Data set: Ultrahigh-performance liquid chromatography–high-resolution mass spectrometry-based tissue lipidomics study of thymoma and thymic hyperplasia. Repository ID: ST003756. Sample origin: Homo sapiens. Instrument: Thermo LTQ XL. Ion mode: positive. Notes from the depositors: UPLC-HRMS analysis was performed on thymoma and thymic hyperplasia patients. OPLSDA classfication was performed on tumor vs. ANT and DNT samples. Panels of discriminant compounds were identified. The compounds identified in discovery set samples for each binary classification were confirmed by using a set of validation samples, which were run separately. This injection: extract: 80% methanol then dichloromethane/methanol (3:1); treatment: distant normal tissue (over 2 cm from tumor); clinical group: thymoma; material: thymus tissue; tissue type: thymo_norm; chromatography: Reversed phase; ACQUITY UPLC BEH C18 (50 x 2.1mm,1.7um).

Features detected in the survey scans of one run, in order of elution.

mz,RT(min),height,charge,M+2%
783.532,5.85,9.6e3,-,-
930.603,5.85,9.0e3,1,-
929.589,5.85,8.7e3,-,-
804.547,5.85,7.8e3,1,-
240.180,5.85,5.8e3,-,-
747.598,5.87,6.7e3,1,-
198.692,5.87,6.3e3,-,-
898.534,5.87,5.7e3,1,-
703.572,5.89,3.6e4,1,8
784.508,5.90,1.5e4,1,-
540.546,5.90,1.2e4,-,-
664.524,5.90,8.1e3,1,-
782.514,5.90,8.1e3,1,-
718.536,5.92,4.8e4,1,9
715.572,5.92,2.6e4,1,-
882.596,5.92,1.2e4,1,23
430.406,5.94,1.1e4,-,-
572.486,5.94,9.0e3,-,-
714.503,5.94,8.5e3,1,-
790.534,5.99,1.0e4,-,-
852.557,6.01,6.0e4,1,11
810.523,6.01,1.7e4,1,18
928.586,6.02,1.3e4,-,-
738.503,6.02,1.0e4,1,-
699.541,6.02,7.7e3,1,-
1040.668,6.02,5.9e3,1,-
103.122,6.04,1.5e4,-,-
139.122,6.04,1.3e4,-,-
536.203,6.06,1.3e4,1,-
788.539,6.06,8.3e3,1,-
652.445,6.06,7.0e3,1,-
537.123,6.06,6.2e3,-,-
794.566,6.07,4.9e4,1,9
536.137,6.07,1.6e4,1,61
565.194,6.07,1.4e4,-,-
740.555,6.07,1.3e4,1,12
383.365,6.07,6.7e3,-,-
273.493,6.07,6.1e3,-,-
537.179,6.09,1.5e4,-,-
1192.797,6.09,1.2e4,1,-
